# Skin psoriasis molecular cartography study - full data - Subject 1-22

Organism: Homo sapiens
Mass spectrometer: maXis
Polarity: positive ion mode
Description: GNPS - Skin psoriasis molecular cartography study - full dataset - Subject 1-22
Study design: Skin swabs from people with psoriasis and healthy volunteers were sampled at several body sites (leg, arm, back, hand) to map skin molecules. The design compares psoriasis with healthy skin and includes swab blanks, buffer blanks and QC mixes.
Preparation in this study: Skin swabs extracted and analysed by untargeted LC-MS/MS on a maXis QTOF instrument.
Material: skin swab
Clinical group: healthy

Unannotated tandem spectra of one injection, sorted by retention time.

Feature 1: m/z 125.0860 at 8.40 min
> 125.086 (999)
> 83.058 (44)

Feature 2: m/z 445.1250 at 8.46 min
> 429.087 (999)
> 359.024 (541)
> 360.024 (350)
> 109.101 (207)
> 430.087 (198)
> 167.057 (190)
> 223.064 (160)
> 149.040 (154)
> 431.076 (150)
> 442.309 (150)
> 205.195 (126)
> 111.079 (120)
> 385.028 (112)
> 226.042 (110)
> 363.755 (110)
> 443.394 (110)
> 443.210 (107)
> 225.049 (105)
> 337.177 (103)
> 230.201 (101)
> 443.181 (101)
> 403.371 (99)

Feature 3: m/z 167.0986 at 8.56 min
> 167.095 (999)
> 124.087 (767)
> 125.086 (478)
> 135.058 (280)
> 120.080 (254)
> 126.080 (138)
> 83.060 (82)

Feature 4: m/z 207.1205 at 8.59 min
> 165.114 (999)
> 166.100 (206)
> 150.067 (108)
> 150.052 (84)
> 146.055 (57)
> 148.084 (47)
> 179.031 (20)

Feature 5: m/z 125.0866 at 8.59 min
> 125.084 (999)
> 108.061 (62)
> 83.061 (35)

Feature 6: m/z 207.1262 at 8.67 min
> 207.123 (999)
> 165.113 (641)
> 167.080 (165)
> 167.110 (108)
> 148.092 (104)
> 166.100 (100)
> 150.062 (94)
> 125.073 (88)
> 146.054 (79)
> 188.130 (50)
> 190.113 (34)
> 166.152 (18)

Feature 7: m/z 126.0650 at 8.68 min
> 126.066 (999)
> 108.060 (80)
> 116.970 (52)
> 124.090 (41)

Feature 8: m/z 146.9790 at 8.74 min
> 123.963 (999)
> 104.045 (960)
> 146.982 (804)
> 130.022 (292)
> 129.032 (131)

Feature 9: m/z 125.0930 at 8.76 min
> 84.057 (999)

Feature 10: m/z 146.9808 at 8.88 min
> 146.982 (999)
> 123.963 (938)
> 104.046 (628)
> 130.025 (342)
> 105.956 (120)
> 103.046 (100)
> 121.967 (83)
> 122.969 (81)
> 100.887 (44)
> 124.861 (29)

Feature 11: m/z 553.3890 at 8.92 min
> 553.393 (999)
> 313.183 (444)
> 314.189 (113)
> 550.624 (94)
> 142.938 (86)
> 551.352 (85)
> 551.636 (61)
> 299.357 (41)
> 95.086 (40)
> 265.098 (39)
> 270.179 (35)
> 81.031 (34)
> 249.109 (32)
> 226.042 (31)
> 535.456 (30)
> 197.072 (29)
> 432.354 (27)
> 499.371 (26)
> 536.492 (24)
> 292.834 (23)
> 285.015 (22)
> 551.199 (22)

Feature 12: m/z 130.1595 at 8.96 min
> 130.158 (999)
> 85.040 (139)

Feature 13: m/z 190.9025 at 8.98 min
> 122.024 (999)
> 130.019 (799)
> 147.023 (699)
> 173.025 (662)

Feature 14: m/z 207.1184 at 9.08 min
> 166.096 (999)
> 165.113 (840)
> 190.095 (205)
> 109.067 (187)
> 148.080 (172)
> 189.097 (129)

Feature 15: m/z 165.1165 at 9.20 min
> 165.113 (999)
> 124.089 (370)
> 124.052 (53)
> 148.086 (36)
> 125.083 (34)

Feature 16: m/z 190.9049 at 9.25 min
> 147.013 (999)
> 105.001 (804)
> 174.022 (562)
> 146.911 (459)
> 151.057 (218)

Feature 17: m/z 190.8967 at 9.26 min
> 126.071 (999)

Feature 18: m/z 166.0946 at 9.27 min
> 166.097 (999)
> 124.087 (112)
> 125.086 (36)
> 107.969 (18)
> 148.084 (16)
> 80.947 (10)
> 149.087 (9)

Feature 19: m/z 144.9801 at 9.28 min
> 144.982 (999)
> 121.966 (915)
> 104.044 (293)
> 103.952 (139)
> 102.089 (80)
> 85.041 (69)
> 132.961 (69)
> 122.967 (64)
> 131.962 (58)

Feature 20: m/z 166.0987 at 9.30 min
> 166.097 (999)
> 124.087 (193)
> 125.087 (49)
> 81.043 (21)
> 107.051 (19)
> 150.064 (18)
> 148.084 (16)
> 83.060 (12)
> 107.965 (9)

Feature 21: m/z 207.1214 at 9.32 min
> 207.124 (999)
> 165.112 (354)
> 166.104 (85)
> 150.063 (81)

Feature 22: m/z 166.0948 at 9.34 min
> 166.097 (999)
> 124.088 (223)
> 125.078 (34)
> 82.024 (20)
> 108.067 (17)
> 107.060 (15)
> 151.014 (13)

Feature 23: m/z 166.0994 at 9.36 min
> 166.098 (999)
> 124.087 (150)
> 149.087 (21)
> 126.067 (16)
> 125.092 (15)
> 148.085 (15)
> 108.998 (15)
> 80.949 (12)
> 125.067 (12)

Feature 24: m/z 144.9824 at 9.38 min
> 144.981 (999)
> 121.965 (519)
> 104.044 (165)
> 86.045 (85)
> 85.038 (80)
> 103.955 (77)
> 131.965 (67)

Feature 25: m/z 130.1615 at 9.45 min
> 130.158 (999)
> 87.057 (73)
> 85.040 (60)

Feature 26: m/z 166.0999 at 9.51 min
> 166.097 (999)
> 124.086 (130)
> 151.019 (33)
> 150.062 (21)
> 149.091 (18)
> 125.070 (15)
> 81.046 (12)
> 83.059 (11)
> 148.094 (5)

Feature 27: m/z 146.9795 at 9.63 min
> 123.965 (999)
> 146.981 (948)
> 104.045 (228)
> 105.950 (62)

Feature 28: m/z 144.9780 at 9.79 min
> 144.982 (999)
> 121.966 (877)
> 85.040 (204)
> 104.047 (194)
> 86.036 (95)
> 103.953 (94)
> 131.962 (89)

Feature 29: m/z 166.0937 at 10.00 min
> 166.097 (999)
> 124.087 (359)
> 148.086 (42)
> 125.080 (41)
> 123.092 (21)
> 151.011 (19)
> 94.069 (19)
> 122.062 (14)
